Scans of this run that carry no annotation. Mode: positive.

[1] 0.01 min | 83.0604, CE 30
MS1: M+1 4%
Strong (above 25% of base peak) | 83.0604
Weak (below 25%) | 56.0498

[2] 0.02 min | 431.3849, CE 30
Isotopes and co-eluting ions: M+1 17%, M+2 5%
Strong (above 25% of base peak) | 78.9242 / 81.0699 / 95.0857 / 107.0855 / 148.0101 / 183.8173 / 228.1955

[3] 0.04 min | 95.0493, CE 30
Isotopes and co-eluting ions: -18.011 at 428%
Strong (above 25% of base peak) | 95.0494
Weak (below 25%) | 67.0542

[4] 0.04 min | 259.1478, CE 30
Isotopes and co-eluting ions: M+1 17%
Strong (above 25% of base peak) | 57.3069 / 60.8350 / 70.5777 / 102.0886 / 102.9596 / 108.2821

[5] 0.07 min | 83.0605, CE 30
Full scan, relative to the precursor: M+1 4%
Strong (above 25% of base peak) | 83.0605
Weak (below 25%) | 56.0498

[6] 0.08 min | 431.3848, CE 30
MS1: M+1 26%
Strong (above 25% of base peak) | 54.9689 / 81.0699 / 85.0269 / 95.0857 / 97.1012 / 147.1594

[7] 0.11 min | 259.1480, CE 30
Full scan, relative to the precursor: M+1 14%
Strong (above 25% of base peak) | 57.9271 / 65.6210 / 69.7845 / 73.3763 / 75.0726 / 81.1753 / 122.2188 / 199.5394

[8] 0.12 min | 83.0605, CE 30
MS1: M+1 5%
Strong (above 25% of base peak) | 83.0605
Weak (below 25%) | 56.0499

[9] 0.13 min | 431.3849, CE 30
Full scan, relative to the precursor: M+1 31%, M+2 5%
Strong (above 25% of base peak) | 61.0650 / 81.0700 / 95.0855 / 200.1205 / 228.1951

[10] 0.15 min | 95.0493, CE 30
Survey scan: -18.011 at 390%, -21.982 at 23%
Strong (above 25% of base peak) | 67.0543 / 95.0493

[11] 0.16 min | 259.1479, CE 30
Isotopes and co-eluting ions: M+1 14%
Strong (above 25% of base peak) | 75.6835 / 90.6399 / 102.2175 / 175.7163 / 187.4057 / 199.5427

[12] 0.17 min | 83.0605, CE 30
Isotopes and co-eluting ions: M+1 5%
Strong (above 25% of base peak) | 83.0605
Weak (below 25%) | 56.0498

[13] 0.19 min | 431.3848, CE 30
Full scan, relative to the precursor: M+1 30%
Strong (above 25% of base peak) | 81.0703 / 82.0927 / 95.0856 / 163.1484 / 282.0752 / 379.3345

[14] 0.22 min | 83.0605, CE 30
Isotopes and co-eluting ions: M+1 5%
Strong (above 25% of base peak) | 83.0605
Weak (below 25%) | 56.0498

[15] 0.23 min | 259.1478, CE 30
Strong (above 25% of base peak) | 75.3428 / 86.9688 / 145.4661 / 198.3901 / 201.3954

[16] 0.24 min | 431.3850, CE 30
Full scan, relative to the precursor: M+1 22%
Strong (above 25% of base peak) | 67.0543 / 81.0698 / 95.0857 / 109.1017 / 142.1661 / 176.8697 / 200.1279 / 387.3140

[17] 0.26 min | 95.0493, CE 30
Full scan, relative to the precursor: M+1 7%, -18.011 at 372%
Strong (above 25% of base peak) | 95.0493
Weak (below 25%) | 67.0547

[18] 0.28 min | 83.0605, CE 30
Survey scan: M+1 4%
Strong (above 25% of base peak) | 83.0605
Weak (below 25%) | 56.0498

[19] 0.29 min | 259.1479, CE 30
Strong (above 25% of base peak) | 52.8167 / 62.6370 / 64.6529 / 113.7448 / 138.3724

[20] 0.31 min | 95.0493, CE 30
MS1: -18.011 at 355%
Strong (above 25% of base peak) | 95.0494
Weak (below 25%) | 67.0545

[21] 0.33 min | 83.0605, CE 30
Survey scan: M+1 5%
Strong (above 25% of base peak) | 83.0605
Weak (below 25%) | 56.0498

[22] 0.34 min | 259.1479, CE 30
Strong (above 25% of base peak) | 54.6698 / 57.4580 / 76.9418 / 181.7974 / 199.5356 / 215.7549 / 247.3802

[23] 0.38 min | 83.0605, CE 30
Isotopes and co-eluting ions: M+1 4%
Strong (above 25% of base peak) | 83.0605
Weak (below 25%) | 56.0498

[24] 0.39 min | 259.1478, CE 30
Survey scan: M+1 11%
Strong (above 25% of base peak) | 89.9359 / 145.5034 / 153.9563 / 191.3359 / 199.5396 / 199.5582 / 249.8110

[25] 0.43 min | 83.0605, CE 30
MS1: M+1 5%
Strong (above 25% of base peak) | 83.0605
Weak (below 25%) | 56.0498

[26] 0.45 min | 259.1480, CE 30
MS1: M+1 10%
Strong (above 25% of base peak) | 51.5244 / 68.2185 / 72.0127

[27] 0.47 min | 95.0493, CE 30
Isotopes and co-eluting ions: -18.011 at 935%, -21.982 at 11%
Strong (above 25% of base peak) | 95.0494
Weak (below 25%) | 67.0546

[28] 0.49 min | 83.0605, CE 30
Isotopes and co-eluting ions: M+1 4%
Strong (above 25% of base peak) | 83.0605
Weak (below 25%) | 56.0498

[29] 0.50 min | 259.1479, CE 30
Strong (above 25% of base peak) | 71.1355 / 78.4398 / 79.0553 / 110.4199 / 199.5361

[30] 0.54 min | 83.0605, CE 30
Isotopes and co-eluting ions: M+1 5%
Strong (above 25% of base peak) | 83.0605
Weak (below 25%) | 56.0498

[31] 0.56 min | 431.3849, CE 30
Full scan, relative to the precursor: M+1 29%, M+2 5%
Strong (above 25% of base peak) | 74.8993 / 81.0700 / 88.0108 / 95.0858 / 151.1850 / 173.1332 / 183.0384

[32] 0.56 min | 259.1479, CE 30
Strong (above 25% of base peak) | 63.9708 / 86.3489 / 115.1779

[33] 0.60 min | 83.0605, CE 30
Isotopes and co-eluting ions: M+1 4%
Strong (above 25% of base peak) | 83.0605
Weak (below 25%) | 56.0498

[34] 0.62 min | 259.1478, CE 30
Strong (above 25% of base peak) | 53.0844 / 56.2775 / 58.4491 / 69.5650 / 71.4355 / 96.8322 / 127.2297 / 199.5612 / 250.6674

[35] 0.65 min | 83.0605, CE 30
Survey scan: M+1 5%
Strong (above 25% of base peak) | 83.0605
Weak (below 25%) | 56.0498

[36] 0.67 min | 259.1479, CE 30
Strong (above 25% of base peak) | 61.5046 / 153.8573 / 171.2263 / 178.0146 / 199.5522 / 242.5104 / 251.5948

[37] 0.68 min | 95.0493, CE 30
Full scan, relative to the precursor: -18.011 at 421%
Strong (above 25% of base peak) | 67.0545 / 95.0495

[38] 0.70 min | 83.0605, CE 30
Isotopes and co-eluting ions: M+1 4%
Strong (above 25% of base peak) | 83.0605
Weak (below 25%) | 56.0499

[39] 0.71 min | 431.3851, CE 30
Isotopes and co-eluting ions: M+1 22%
Strong (above 25% of base peak) | 53.9203 / 61.9135 / 81.0698 / 83.0856 / 95.0857 / 107.0858 / 228.1966 / 301.8221 / 305.7081 / 342.6928

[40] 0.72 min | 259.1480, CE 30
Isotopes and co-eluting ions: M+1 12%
Strong (above 25% of base peak) | 76.7735 / 90.5868 / 176.4997 / 199.5515 / 243.8505
Weak (below 25%) | 53.6054

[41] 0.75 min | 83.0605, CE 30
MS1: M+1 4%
Strong (above 25% of base peak) | 83.0605
Weak (below 25%) | 56.0498

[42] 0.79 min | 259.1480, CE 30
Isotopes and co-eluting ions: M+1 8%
Strong (above 25% of base peak) | 52.1807 / 96.9464 / 102.1329 / 214.5768

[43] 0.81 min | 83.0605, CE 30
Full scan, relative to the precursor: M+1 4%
Strong (above 25% of base peak) | 83.0605
Weak (below 25%) | 56.0498

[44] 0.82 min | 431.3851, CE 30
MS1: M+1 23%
Strong (above 25% of base peak) | 63.9839 / 67.0544 / 70.0610 / 81.0701 / 83.0857 / 95.0855 / 127.9257 / 228.1957

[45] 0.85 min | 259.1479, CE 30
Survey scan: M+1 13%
Strong (above 25% of base peak) | 57.5232 / 90.1523 / 97.5812 / 162.2933 / 180.7565

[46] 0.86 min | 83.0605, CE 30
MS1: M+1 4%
Strong (above 25% of base peak) | 83.0605
Weak (below 25%) | 56.0499

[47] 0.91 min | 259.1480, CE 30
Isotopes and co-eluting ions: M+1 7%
Strong (above 25% of base peak) | 179.0707
Weak (below 25%) | 100.5779 / 194.2759 / 202.8562 / 204.6373

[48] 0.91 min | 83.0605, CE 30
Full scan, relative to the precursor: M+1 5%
Strong (above 25% of base peak) | 83.0605
Weak (below 25%) | 56.0498

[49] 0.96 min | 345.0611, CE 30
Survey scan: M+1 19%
Strong (above 25% of base peak) | 330.0377 / 345.0610

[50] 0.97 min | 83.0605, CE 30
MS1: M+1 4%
Strong (above 25% of base peak) | 83.0605
Weak (below 25%) | 56.0499

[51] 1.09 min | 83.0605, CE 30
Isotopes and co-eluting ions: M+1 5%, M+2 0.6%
Strong (above 25% of base peak) | 83.0605
Weak (below 25%) | 56.0498

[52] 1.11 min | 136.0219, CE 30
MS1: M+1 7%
Strong (above 25% of base peak) | 136.0219
Weak (below 25%) | 121.0878

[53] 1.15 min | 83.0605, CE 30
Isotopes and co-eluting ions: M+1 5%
Strong (above 25% of base peak) | 83.0605
Weak (below 25%) | 56.0499

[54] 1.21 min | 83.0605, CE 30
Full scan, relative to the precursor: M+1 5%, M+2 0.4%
Strong (above 25% of base peak) | 83.0605
Weak (below 25%) | 56.0499

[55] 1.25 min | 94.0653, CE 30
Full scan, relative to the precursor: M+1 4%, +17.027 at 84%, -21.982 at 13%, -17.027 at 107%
Strong (above 25% of base peak) | 94.0653

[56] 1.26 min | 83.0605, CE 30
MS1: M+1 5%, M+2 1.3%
Strong (above 25% of base peak) | 83.0605
Weak (below 25%) | 56.0499

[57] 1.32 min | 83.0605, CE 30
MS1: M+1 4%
Strong (above 25% of base peak) | 83.0605
Weak (below 25%) | 56.0498

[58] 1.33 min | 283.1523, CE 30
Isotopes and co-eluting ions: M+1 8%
Strong (above 25% of base peak) | 283.1522
Weak (below 25%) | 89.0599 / 115.0369 / 201.1530 / 260.8935

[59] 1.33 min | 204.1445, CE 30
Strong (above 25% of base peak) | 204.1445
Weak (below 25%) | 124.0473 / 144.1040 / 162.0549 / 198.0697

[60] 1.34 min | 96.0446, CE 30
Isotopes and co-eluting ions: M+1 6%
Strong (above 25% of base peak) | 96.0446
Weak (below 25%) | 68.0497

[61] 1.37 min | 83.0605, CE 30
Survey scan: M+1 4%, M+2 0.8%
Strong (above 25% of base peak) | 83.0605
Weak (below 25%) | 56.0499

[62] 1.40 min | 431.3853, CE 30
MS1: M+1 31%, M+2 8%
Strong (above 25% of base peak) | 55.0547 / 198.9597 / 276.8574 / 370.7951

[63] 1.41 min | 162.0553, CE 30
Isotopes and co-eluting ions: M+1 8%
Strong (above 25% of base peak) | 162.0553
Weak (below 25%) | 162.1284

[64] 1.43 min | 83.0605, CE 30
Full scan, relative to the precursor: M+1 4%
Strong (above 25% of base peak) | 83.0605
Weak (below 25%) | 56.0499

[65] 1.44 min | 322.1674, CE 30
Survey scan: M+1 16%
Strong (above 25% of base peak) | 76.2146 / 80.7766 / 87.3532 / 93.1741 / 201.4662 / 205.0553 / 277.4754

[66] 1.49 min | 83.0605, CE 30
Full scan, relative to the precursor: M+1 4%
Strong (above 25% of base peak) | 83.0605
Weak (below 25%) | 56.0498

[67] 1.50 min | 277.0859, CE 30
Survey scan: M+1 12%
Strong (above 25% of base peak) | 93.0699 / 107.0861 / 128.1666 / 231.1039 / 259.1012

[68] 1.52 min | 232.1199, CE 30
Strong (above 25% of base peak) | 152.0710
Weak (below 25%) | 110.0603

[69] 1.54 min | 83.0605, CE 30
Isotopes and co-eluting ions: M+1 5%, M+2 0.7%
Strong (above 25% of base peak) | 83.0605
Weak (below 25%) | 56.0499

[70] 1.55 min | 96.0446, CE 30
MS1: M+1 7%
Strong (above 25% of base peak) | 96.0446
Weak (below 25%) | 68.0497

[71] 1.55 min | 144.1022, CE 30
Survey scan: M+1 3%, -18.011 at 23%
Strong (above 25% of base peak) | 126.0916
Weak (below 25%) | 144.1019

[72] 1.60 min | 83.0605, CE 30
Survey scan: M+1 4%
Strong (above 25% of base peak) | 83.0605
Weak (below 25%) | 56.0499

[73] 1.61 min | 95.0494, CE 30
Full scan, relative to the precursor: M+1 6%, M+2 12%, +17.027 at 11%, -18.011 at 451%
Strong (above 25% of base peak) | 95.0493
Weak (below 25%) | 67.0545

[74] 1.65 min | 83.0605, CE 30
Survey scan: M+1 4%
Strong (above 25% of base peak) | 83.0605
Weak (below 25%) | 56.0499

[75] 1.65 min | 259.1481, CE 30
Strong (above 25% of base peak) | 51.9834 / 58.1070 / 70.0654 / 93.4091
Weak (below 25%) | 72.6434 / 79.5077 / 114.4564

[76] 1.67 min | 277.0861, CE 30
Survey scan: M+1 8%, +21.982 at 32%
Strong (above 25% of base peak) | 64.9852 / 77.0697 / 119.1022 / 182.9052

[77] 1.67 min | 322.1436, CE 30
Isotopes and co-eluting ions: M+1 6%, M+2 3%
Strong (above 25% of base peak) | 197.1645 / 304.1802
Weak (below 25%) | 91.8574 / 143.1184

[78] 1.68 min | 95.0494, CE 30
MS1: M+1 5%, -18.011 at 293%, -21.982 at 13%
Strong (above 25% of base peak) | 67.0548 / 95.0496

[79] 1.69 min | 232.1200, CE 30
Strong (above 25% of base peak) | 152.0709
Weak (below 25%) | 110.0603

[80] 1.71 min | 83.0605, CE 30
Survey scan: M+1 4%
Strong (above 25% of base peak) | 83.0605
Weak (below 25%) | 56.0499

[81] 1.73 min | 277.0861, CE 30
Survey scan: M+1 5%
Strong (above 25% of base peak) | 62.1907 / 71.1493 / 72.4425 / 78.1118 / 135.0998 / 165.6872 / 198.4094 / 198.4264 / 210.5630

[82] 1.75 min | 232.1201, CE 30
Strong (above 25% of base peak) | 152.0709
Weak (below 25%) | 110.0603

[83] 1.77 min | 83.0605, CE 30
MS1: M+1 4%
Strong (above 25% of base peak) | 83.0605
Weak (below 25%) | 56.0499

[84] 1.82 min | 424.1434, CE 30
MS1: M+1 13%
Strong (above 25% of base peak) | 65.9895 / 117.9968 / 220.9445 / 293.1419

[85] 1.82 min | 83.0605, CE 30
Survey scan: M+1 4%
Strong (above 25% of base peak) | 83.0605
Weak (below 25%) | 56.0499

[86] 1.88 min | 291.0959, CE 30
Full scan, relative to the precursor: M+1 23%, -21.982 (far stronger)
Strong (above 25% of base peak) | 291.0958

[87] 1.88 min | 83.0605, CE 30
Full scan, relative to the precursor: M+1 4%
Strong (above 25% of base peak) | 83.0605
Weak (below 25%) | 56.0499

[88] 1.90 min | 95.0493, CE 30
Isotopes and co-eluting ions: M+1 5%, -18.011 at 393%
Strong (above 25% of base peak) | 67.0545 / 95.0494

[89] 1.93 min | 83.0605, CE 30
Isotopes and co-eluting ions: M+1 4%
Strong (above 25% of base peak) | 83.0605
Weak (below 25%) | 56.0499

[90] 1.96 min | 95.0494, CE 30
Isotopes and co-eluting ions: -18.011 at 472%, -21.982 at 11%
Strong (above 25% of base peak) | 67.0545 / 95.0494

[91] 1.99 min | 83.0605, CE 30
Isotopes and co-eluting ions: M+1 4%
Strong (above 25% of base peak) | 83.0605
Weak (below 25%) | 56.0499

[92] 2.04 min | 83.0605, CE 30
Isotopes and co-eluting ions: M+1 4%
Strong (above 25% of base peak) | 83.0605
Weak (below 25%) | 56.0499

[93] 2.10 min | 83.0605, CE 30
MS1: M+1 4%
Strong (above 25% of base peak) | 83.0605
Weak (below 25%) | 56.0498

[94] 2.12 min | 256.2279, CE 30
Strong (above 25% of base peak) | 1501.9688 / 1856.1486 / 2461.9766 / 3083.7163 / 3921.5879 / 4379.8291

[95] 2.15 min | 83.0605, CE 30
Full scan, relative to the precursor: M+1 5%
Strong (above 25% of base peak) | 83.0605
Weak (below 25%) | 56.0498

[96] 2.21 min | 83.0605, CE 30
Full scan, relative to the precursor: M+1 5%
Strong (above 25% of base peak) | 83.0605
Weak (below 25%) | 56.0499

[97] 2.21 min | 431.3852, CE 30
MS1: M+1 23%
Strong (above 25% of base peak) | 57.0705 / 70.0654 / 79.0475 / 81.0701 / 81.0797 / 83.0857 / 107.0858 / 153.1891 / 155.1947 / 421.6930

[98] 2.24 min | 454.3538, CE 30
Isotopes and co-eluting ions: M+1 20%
Strong (above 25% of base peak) | 196.8351 / 304.1866 / 454.3516
Weak (below 25%) | 196.8189

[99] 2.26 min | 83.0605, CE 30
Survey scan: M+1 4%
Strong (above 25% of base peak) | 83.0606
Weak (below 25%) | 56.0499

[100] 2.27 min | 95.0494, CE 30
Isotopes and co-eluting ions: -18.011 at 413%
Strong (above 25% of base peak) | 67.0544 / 95.0496

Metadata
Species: Homo sapiens
Instrument: Thermo Q Exactive Plus Orbitrap
Run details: material: jejunum lumen supernatant; time: time point 12; method: HILIC, positive mode; factor: Time point 12
Dataset: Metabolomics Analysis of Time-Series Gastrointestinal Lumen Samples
